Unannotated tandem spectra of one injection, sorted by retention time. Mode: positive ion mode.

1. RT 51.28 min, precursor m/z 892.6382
385.161,"16"
564.284,"10"
608.333,"5"
623.717,"5"
651.582,"6"
697.694,"9"
707.442,"21"
708.438,"6"
709.422,"12"
794.432,"5"
805.326,"12"
833.627,"21"
834.688,"100"
874.580,"6"

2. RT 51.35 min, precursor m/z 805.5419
600.697,"2"
621.577,"5"
622.539,"23"
745.593,"15"
746.485,"100"

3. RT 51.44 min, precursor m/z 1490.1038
732.576,"100"
733.594,"22"
746.620,"15"
747.647,"2"
758.569,"88"
759.593,"20"
772.607,"14"
773.652,"4"
817.639,"3"
844.052,"3"
915.601,"5"
941.709,"5"
942.749,"3"
1431.209,"5"

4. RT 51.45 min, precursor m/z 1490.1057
706.556,"24"
707.611,"19"
732.613,"80"
746.733,"30"
758.678,"100"
759.544,"4"
772.782,"8"
782.712,"14"
783.714,"10"
890.571,"7"
915.767,"13"
919.939,"6"
942.739,"9"
966.923,"4"

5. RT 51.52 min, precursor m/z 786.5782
125.000,"3"
184.073,"100"
185.076,"40"
186.077,"42"
187.080,"9"

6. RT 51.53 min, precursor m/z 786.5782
183.951,"100"
185.002,"49"
186.016,"39"
187.043,"8"
497.385,"2"
688.379,"2"
743.357,"4"
786.582,"6"

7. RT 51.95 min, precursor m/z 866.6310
184.079,"14"
446.320,"3"
482.385,"4"
592.782,"3"
593.582,"4"
628.367,"4"
681.678,"11"
683.457,"33"
699.567,"9"
725.693,"5"
807.590,"39"
808.719,"100"
823.577,"4"
849.750,"3"

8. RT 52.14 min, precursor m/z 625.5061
142.992,"14"
145.032,"14"
169.030,"17"
171.062,"15"
173.151,"13"
185.061,"14"
199.052,"13"
239.133,"23"
240.151,"22"
313.230,"83"
314.254,"100"
315.222,"39"
367.258,"14"
368.247,"17"

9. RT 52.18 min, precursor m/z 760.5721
184.026,"100"
185.113,"44"
185.985,"29"
296.110,"2"
376.234,"7"
496.562,"4"
504.521,"5"
584.228,"3"
705.351,"7"

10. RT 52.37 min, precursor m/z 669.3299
208.173,"18"
225.184,"28"
259.197,"47"
310.258,"22"
311.351,"37"
327.241,"49"
405.357,"18"
407.442,"25"
570.584,"22"
571.863,"100"
613.413,"28"
623.628,"68"
650.863,"60"
651.538,"31"

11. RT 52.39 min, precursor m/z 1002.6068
253.175,"15"
311.065,"16"
337.220,"16"
348.155,"40"
349.118,"25"
397.111,"27"
404.283,"100"
613.554,"16"
627.526,"27"
941.845,"18"
953.455,"39"
966.609,"24"
984.453,"56"
985.581,"16"

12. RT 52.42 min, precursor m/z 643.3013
249.250,"2"
267.163,"42"
268.312,"8"
269.221,"31"
339.949,"3"
340.957,"8"
342.040,"22"
625.488,"35"
626.260,"100"

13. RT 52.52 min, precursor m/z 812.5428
627.632,"37"
671.529,"86"
689.526,"7"
714.520,"6"
769.474,"100"

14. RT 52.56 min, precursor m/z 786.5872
184.069,"100"
185.096,"27"
186.081,"8"
524.423,"3"
623.454,"2"
645.544,"24"
663.671,"5"
743.522,"40"
744.393,"3"

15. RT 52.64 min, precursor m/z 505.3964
211.005,"9"
319.199,"55"
433.736,"100"
477.396,"54"
487.442,"100"

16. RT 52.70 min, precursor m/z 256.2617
137.094,"72"
144.963,"61"
185.173,"100"
234.036,"14"
238.284,"70"
239.267,"49"

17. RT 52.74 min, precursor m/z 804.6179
112.103,"7"
114.148,"7"
115.008,"7"
146.981,"56"
184.072,"65"
213.257,"7"
313.270,"12"
341.874,"7"
423.031,"7"
550.962,"7"
599.495,"15"
621.482,"100"
745.488,"8"
804.628,"60"

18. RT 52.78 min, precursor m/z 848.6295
246.166,"26"
317.214,"22"
389.350,"18"
442.177,"14"
510.456,"18"
707.627,"100"
729.397,"20"
776.636,"35"
788.543,"20"
789.419,"23"
805.444,"17"
830.760,"35"
831.514,"64"
835.329,"7"

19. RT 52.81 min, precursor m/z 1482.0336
106.859,"8"
184.072,"100"
262.883,"8"
313.274,"15"
460.952,"10"
599.493,"22"
600.504,"16"
601.508,"13"
649.502,"8"
741.557,"8"
1208.273,"7"
1217.369,"8"
1297.863,"26"
1403.280,"13"

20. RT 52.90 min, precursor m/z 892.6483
521.216,"5"
564.311,"9"
623.657,"4"
626.509,"4"
651.654,"4"
707.597,"17"
708.803,"8"
709.449,"100"
710.302,"5"
794.534,"11"
805.371,"5"
833.366,"38"
834.478,"5"
874.625,"6"

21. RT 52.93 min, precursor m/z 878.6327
246.071,"29"
581.411,"19"
604.611,"15"
651.726,"28"
686.544,"16"
693.813,"44"
779.707,"15"
791.593,"42"
801.692,"17"
818.689,"21"
822.486,"100"
833.636,"24"
860.658,"18"
861.743,"39"

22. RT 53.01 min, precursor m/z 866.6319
242.274,"18"
260.129,"20"
478.514,"25"
626.562,"32"
636.368,"24"
642.767,"21"
648.575,"42"
683.477,"62"
725.746,"91"
784.507,"29"
806.771,"44"
807.511,"100"
820.508,"33"
847.906,"33"

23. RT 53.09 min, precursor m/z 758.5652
184.010,"100"
353.190,"3"
617.354,"11"

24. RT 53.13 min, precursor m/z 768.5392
263.172,"22"
307.008,"5"
539.617,"6"
585.644,"15"
588.699,"89"
590.995,"6"
606.764,"17"
627.517,"24"
709.468,"100"
710.952,"10"
712.493,"19"
724.967,"8"
725.736,"29"
760.415,"10"

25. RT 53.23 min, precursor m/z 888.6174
262.045,"7"
283.018,"18"
606.612,"7"
627.479,"4"
628.564,"19"
651.541,"7"
703.594,"41"
747.593,"7"
774.745,"4"
801.409,"4"
806.600,"100"
829.379,"4"
845.498,"9"
870.667,"9"

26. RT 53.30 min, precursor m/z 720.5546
183.997,"100"
185.059,"20"
185.964,"7"
285.194,"3"
307.298,"3"
313.337,"3"
523.471,"5"
541.444,"10"
577.507,"3"
579.525,"51"
580.277,"2"
657.612,"2"
702.470,"5"
703.458,"4"

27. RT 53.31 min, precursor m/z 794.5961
183.941,"100"
184.940,"27"
186.052,"8"
403.274,"4"
611.553,"7"
614.527,"21"
632.628,"10"
651.746,"3"
652.720,"3"
653.573,"40"
735.500,"32"

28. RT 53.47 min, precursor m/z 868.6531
265.087,"10"
292.265,"18"
584.476,"18"
611.639,"15"
661.496,"20"
683.523,"20"
685.649,"11"
727.558,"100"
755.364,"12"
770.626,"21"
809.599,"31"
810.789,"12"
825.746,"12"
850.716,"25"

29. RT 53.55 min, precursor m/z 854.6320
233.074,"28"
247.103,"30"
386.455,"51"
509.480,"89"
557.456,"78"
586.386,"38"
678.389,"33"
713.568,"63"
756.693,"30"
767.819,"40"
772.924,"64"
795.510,"100"
808.879,"26"
817.150,"30"

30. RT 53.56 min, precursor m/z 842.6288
655.579,"12"
656.573,"16"
657.583,"100"
658.289,"4"
701.558,"26"
744.582,"3"
783.539,"2"
784.686,"2"

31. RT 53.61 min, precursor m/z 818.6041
183.972,"82"
508.477,"4"
635.580,"13"
677.545,"5"
720.881,"2"
759.528,"100"

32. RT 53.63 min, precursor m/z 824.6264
184.078,"48"
299.204,"33"
380.452,"24"
398.317,"47"
488.403,"34"
599.578,"100"
614.795,"33"
662.664,"73"
663.365,"71"
726.533,"37"
727.555,"88"
781.729,"31"
806.870,"45"
807.575,"33"

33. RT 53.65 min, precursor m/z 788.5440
460.289,"2"
463.278,"2"
503.195,"3"
504.189,"6"
608.602,"4"
647.529,"100"
690.293,"7"
717.263,"2"
729.607,"72"
745.490,"89"

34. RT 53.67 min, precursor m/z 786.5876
184.010,"100"
185.012,"37"
439.355,"15"
503.316,"25"
505.200,"34"
547.727,"9"
601.579,"9"
619.536,"9"
624.876,"11"
645.726,"10"
688.743,"14"
699.297,"7"
743.473,"17"
768.695,"9"

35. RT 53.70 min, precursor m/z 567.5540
229.192,"4"
265.294,"4"
283.246,"4"
285.271,"7"
311.261,"2"
339.333,"10"
508.851,"2"
509.520,"100"
510.492,"4"
511.234,"2"
549.466,"23"
550.464,"4"

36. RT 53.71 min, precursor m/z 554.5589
216.184,"19"
268.275,"27"
271.149,"67"
313.270,"22"
332.867,"15"
497.489,"59"
498.280,"100"
499.251,"37"
526.556,"14"
536.426,"37"

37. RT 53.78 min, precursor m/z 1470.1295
734.681,"77"
735.573,"100"
736.526,"31"
748.591,"11"
749.599,"15"
750.609,"5"
917.667,"4"
918.657,"7"
919.730,"2"
1410.041,"3"
1411.071,"3"

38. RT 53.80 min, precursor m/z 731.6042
184.057,"17"
263.992,"8"
266.197,"100"
422.458,"12"
589.529,"18"
607.377,"8"
608.435,"13"
714.750,"17"
731.594,"69"

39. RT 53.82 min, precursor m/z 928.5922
330.207,"36"
506.510,"15"
651.795,"64"
652.661,"100"
830.695,"24"
892.524,"54"
910.877,"88"
912.311,"36"
927.059,"46"

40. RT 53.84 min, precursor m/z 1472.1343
124.999,"4"
184.073,"100"
185.076,"21"
186.077,"12"
736.574,"2"

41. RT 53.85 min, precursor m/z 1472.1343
734.621,"65"
735.617,"60"
736.678,"100"
737.720,"49"
739.017,"13"
750.007,"33"
751.665,"22"
821.351,"11"
904.736,"5"
919.845,"11"
1052.867,"20"
1348.751,"8"
1365.364,"9"
1413.173,"15"

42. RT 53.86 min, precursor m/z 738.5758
124.999,"3"
184.073,"100"
185.076,"41"
186.077,"44"
187.080,"9"

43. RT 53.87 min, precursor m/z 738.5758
184.014,"100"
185.006,"71"
186.017,"51"
187.039,"8"
188.126,"3"
498.424,"3"

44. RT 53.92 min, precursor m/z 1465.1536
562.889,"4"
731.665,"60"
734.660,"100"
735.547,"4"
748.629,"8"
819.569,"11"
917.813,"51"

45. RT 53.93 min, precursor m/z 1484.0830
734.650,"48"
735.631,"100"
736.587,"56"
748.713,"5"
750.643,"4"
917.708,"3"

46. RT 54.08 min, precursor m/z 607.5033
131.019,"16"
259.279,"25"
266.283,"9"
267.294,"9"
279.277,"100"
311.784,"15"
326.322,"10"
329.058,"9"
345.243,"5"
375.296,"17"
419.507,"10"
523.613,"5"
525.543,"5"
559.593,"6"

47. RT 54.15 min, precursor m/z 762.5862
183.991,"100"
184.984,"25"
185.963,"11"

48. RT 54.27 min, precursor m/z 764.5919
125.000,"4"
184.073,"100"
185.077,"42"
186.077,"43"
187.081,"10"

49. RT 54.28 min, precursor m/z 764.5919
183.990,"100"
185.069,"34"
186.049,"57"
187.101,"18"
484.529,"3"
504.485,"5"
524.300,"4"
526.414,"2"
579.707,"4"
609.731,"6"
623.660,"15"
624.271,"5"
721.459,"7"
733.565,"3"

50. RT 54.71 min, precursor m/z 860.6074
184.055,"100"
475.452,"5"
674.651,"6"
675.796,"3"
677.785,"2"
773.397,"14"
800.764,"4"
801.610,"35"
842.906,"10"

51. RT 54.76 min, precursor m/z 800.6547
125.830,"5"
184.073,"100"
185.076,"24"
186.076,"9"
190.966,"5"
198.088,"40"
307.921,"5"
368.361,"5"
589.868,"5"
616.196,"4"
645.396,"5"
739.127,"5"

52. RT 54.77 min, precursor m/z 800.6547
198.063,"60"
326.191,"5"
455.683,"6"
547.062,"12"
561.440,"11"
602.559,"6"
615.609,"8"
620.619,"2"
676.699,"4"
740.572,"5"
741.769,"18"
757.555,"19"
758.487,"8"
782.745,"100"

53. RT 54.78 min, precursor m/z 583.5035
144.995,"14"
161.015,"22"
169.063,"65"
203.052,"55"
210.094,"29"
279.245,"100"
353.335,"41"
371.345,"22"
377.428,"52"
387.237,"28"
429.510,"11"
481.484,"23"
511.519,"13"
565.432,"57"

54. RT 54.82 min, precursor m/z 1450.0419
361.339,"9"
362.310,"6"
364.277,"21"
365.202,"13"
583.591,"10"
584.618,"11"
585.642,"6"
707.424,"4"
724.501,"45"
725.529,"100"
726.576,"58"
946.954,"5"
947.819,"13"
948.706,"17"

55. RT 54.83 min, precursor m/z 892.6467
281.210,"4"
285.998,"10"
313.857,"2"
437.468,"9"
508.146,"4"
564.348,"15"
636.306,"11"
707.476,"6"
709.576,"100"
741.579,"9"
761.646,"10"
833.570,"22"
836.621,"14"

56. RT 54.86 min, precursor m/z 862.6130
183.993,"100"
185.040,"19"
185.993,"6"
208.003,"5"
552.832,"2"
644.632,"3"
651.517,"13"
655.730,"6"
677.776,"9"
775.684,"16"
782.732,"3"

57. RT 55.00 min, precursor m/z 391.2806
293.276,"100"

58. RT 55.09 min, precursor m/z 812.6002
184.042,"100"
185.028,"28"
186.030,"10"
627.656,"3"
714.629,"2"
725.529,"3"
753.578,"3"

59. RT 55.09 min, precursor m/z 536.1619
147.065,"4"
149.044,"64"
167.055,"14"
221.084,"15"
223.063,"12"
225.042,"4"
239.094,"6"
281.050,"83"
299.061,"100"
326.964,"6"
341.017,"11"
344.975,"26"
359.027,"15"
415.035,"42"

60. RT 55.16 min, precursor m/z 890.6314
623.557,"24"
627.726,"5"
651.684,"5"
705.594,"63"
727.626,"6"
749.736,"12"
792.793,"18"
793.974,"5"
808.680,"100"
809.394,"8"
810.540,"7"
835.843,"5"
847.602,"18"
872.595,"20"

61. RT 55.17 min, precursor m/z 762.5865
183.979,"100"
185.093,"27"
186.064,"11"
361.319,"4"
378.337,"7"
574.388,"5"
690.943,"5"

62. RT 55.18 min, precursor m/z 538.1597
149.044,"100"
151.041,"28"
167.055,"21"
221.083,"14"
281.050,"63"
282.051,"25"
283.047,"69"
299.061,"69"
300.061,"32"
301.058,"83"
344.975,"17"
346.973,"38"
361.024,"15"
417.033,"25"

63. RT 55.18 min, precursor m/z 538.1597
281.038,"9"
282.045,"4"
283.036,"11"
504.347,"2"
505.137,"36"
521.076,"100"
521.712,"3"

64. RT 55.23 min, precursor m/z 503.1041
147.065,"5"
149.044,"100"
167.055,"22"
221.083,"15"
225.042,"3"
239.094,"7"
281.050,"43"
283.030,"4"
299.061,"52"
324.985,"3"
326.964,"9"
341.017,"5"
344.975,"42"
359.027,"7"

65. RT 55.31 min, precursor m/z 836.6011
184.057,"100"
341.369,"8"
532.491,"44"
550.453,"14"
651.626,"32"
674.815,"13"
749.647,"20"
777.496,"7"

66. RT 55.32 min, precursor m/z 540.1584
149.044,"78"
151.041,"54"
281.050,"22"
282.051,"23"
283.047,"76"
284.048,"31"
285.044,"28"
299.061,"25"
300.061,"27"
301.058,"100"
302.058,"32"
303.055,"40"
346.973,"24"
419.032,"44"

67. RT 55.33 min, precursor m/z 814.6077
125.000,"8"
127.004,"3"
184.073,"100"
185.077,"40"
186.077,"39"
187.081,"8"

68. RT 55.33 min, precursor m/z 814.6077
184.030,"100"
185.151,"43"
186.046,"39"
187.038,"10"
488.220,"3"
607.565,"8"
629.301,"4"
673.660,"16"
691.874,"6"
716.573,"3"
771.593,"14"
776.600,"3"

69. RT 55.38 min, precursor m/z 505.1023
149.044,"100"
150.043,"8"
151.041,"28"
167.055,"19"
221.083,"8"
281.050,"28"
283.048,"24"
299.061,"29"
300.062,"10"
301.057,"34"
344.972,"11"
345.973,"8"
346.973,"33"
417.031,"8"

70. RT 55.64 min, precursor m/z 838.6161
184.132,"100"
185.047,"18"
251.141,"3"
421.514,"3"
527.522,"3"
551.536,"4"
552.474,"2"
553.893,"4"
610.536,"2"
627.857,"11"
653.489,"15"
715.706,"2"

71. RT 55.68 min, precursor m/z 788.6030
184.091,"100"
185.217,"18"
186.092,"11"
402.342,"7"
502.150,"4"
504.182,"2"
522.384,"6"
525.479,"5"
603.291,"4"
690.524,"14"

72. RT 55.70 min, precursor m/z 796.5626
184.063,"3"
344.378,"3"
618.622,"3"
627.614,"23"
652.631,"4"
653.502,"45"
654.630,"20"
655.584,"100"
698.757,"3"
738.089,"3"
747.590,"2"
768.228,"3"

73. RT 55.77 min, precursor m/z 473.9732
133.127,"38"
208.168,"49"
220.089,"99"
227.277,"58"
320.353,"53"
327.940,"89"
413.497,"29"
437.678,"100"
456.504,"42"

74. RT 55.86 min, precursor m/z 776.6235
184.001,"100"
185.079,"40"
186.117,"9"
416.358,"12"
416.992,"2"
436.264,"2"
494.588,"4"
505.396,"2"
510.349,"3"
511.521,"4"
652.372,"2"
758.629,"7"
763.552,"3"

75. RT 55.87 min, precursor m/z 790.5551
184.041,"13"
185.088,"14"
402.423,"30"
621.630,"3"
649.703,"100"
653.545,"15"
692.481,"26"

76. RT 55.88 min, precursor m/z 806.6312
183.989,"100"
296.182,"9"
368.971,"6"
466.216,"11"
496.362,"13"
524.274,"8"
550.312,"16"
626.704,"33"
644.624,"29"
651.571,"33"
665.494,"10"
710.252,"7"
763.670,"5"
770.656,"7"

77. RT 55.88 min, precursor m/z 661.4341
437.186,"3"
493.249,"36"
549.312,"100"
605.374,"96"
661.437,"36"

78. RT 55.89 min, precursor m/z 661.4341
265.176,"3"
282.158,"4"
549.481,"18"
576.539,"3"
605.478,"100"
631.766,"3"
642.719,"14"
643.824,"7"

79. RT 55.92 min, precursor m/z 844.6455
325.185,"7"
417.287,"6"
460.255,"8"
591.440,"5"
605.276,"6"
651.685,"11"
662.521,"6"
682.816,"12"
703.740,"100"
722.148,"10"
746.531,"6"
802.542,"11"
814.605,"16"
826.959,"10"

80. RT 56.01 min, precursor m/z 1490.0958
603.556,"71"
604.580,"100"
605.578,"43"
744.536,"49"
745.564,"69"
746.538,"42"

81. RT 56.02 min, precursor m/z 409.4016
137.169,"2"
149.160,"2"
181.233,"2"
187.217,"3"
279.227,"2"
283.263,"2"
317.239,"6"
335.363,"15"
337.364,"7"
355.332,"100"
356.335,"9"

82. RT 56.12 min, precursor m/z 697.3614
284.822,"14"
311.377,"46"
321.259,"28"
323.297,"18"
452.945,"17"
455.512,"14"
457.350,"33"
495.534,"21"
522.561,"37"
523.498,"27"
599.686,"20"
678.701,"22"
679.698,"100"
680.447,"42"

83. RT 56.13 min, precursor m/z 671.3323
277.271,"6"
278.307,"2"
295.239,"46"
296.262,"20"
297.284,"16"
340.188,"8"
341.052,"5"
341.999,"15"
651.943,"4"
653.020,"5"
654.341,"100"

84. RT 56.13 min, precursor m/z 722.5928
184.084,"100"
185.009,"21"
186.045,"10"

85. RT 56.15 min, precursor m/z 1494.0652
718.680,"6"
719.691,"7"
720.640,"100"
721.504,"3"
734.602,"16"
760.756,"3"
774.676,"87"
775.762,"5"
788.709,"12"
903.698,"3"
957.773,"8"
1435.258,"3"

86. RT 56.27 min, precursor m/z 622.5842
251.291,"20"
268.139,"47"
436.326,"18"
481.468,"24"
549.637,"67"
565.304,"55"
566.345,"100"

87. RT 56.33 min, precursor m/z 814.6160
184.088,"100"
185.064,"24"
186.077,"10"
525.524,"3"
526.849,"2"
629.680,"3"
673.512,"9"
674.472,"2"
771.649,"6"
796.760,"3"

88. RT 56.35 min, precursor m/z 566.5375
313.911,"7"
339.901,"19"
509.252,"5"
510.332,"100"
511.221,"19"
548.544,"23"

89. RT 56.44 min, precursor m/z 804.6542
242.988,"4"
262.229,"14"
374.710,"7"
378.339,"14"
488.486,"6"
552.411,"11"
579.562,"4"
596.948,"4"
612.890,"17"
624.657,"48"
642.784,"100"
745.589,"6"
768.592,"15"
786.585,"25"

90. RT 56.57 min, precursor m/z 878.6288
185.226,"10"
513.321,"9"
518.291,"100"
584.281,"33"
610.472,"72"
618.460,"62"
627.592,"26"
668.530,"59"
728.491,"55"
754.519,"59"
790.470,"21"
824.932,"38"
860.520,"42"
861.547,"58"

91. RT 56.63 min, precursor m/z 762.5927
184.013,"100"
185.033,"13"
381.046,"3"
497.224,"5"
600.680,"4"
719.352,"5"
732.699,"3"

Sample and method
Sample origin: Mus musculus
Mass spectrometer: LTQ Orbitrap Velos
Preparation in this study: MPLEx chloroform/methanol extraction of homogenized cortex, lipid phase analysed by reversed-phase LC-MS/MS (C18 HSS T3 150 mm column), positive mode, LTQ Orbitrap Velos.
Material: brain cortex
Treatment: wild-type West Nile virus
Extract: MPLEx chloroform/methanol, lipid phase
Method: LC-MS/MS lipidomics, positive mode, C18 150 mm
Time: 4 days
Strain: C57BL/6J
Data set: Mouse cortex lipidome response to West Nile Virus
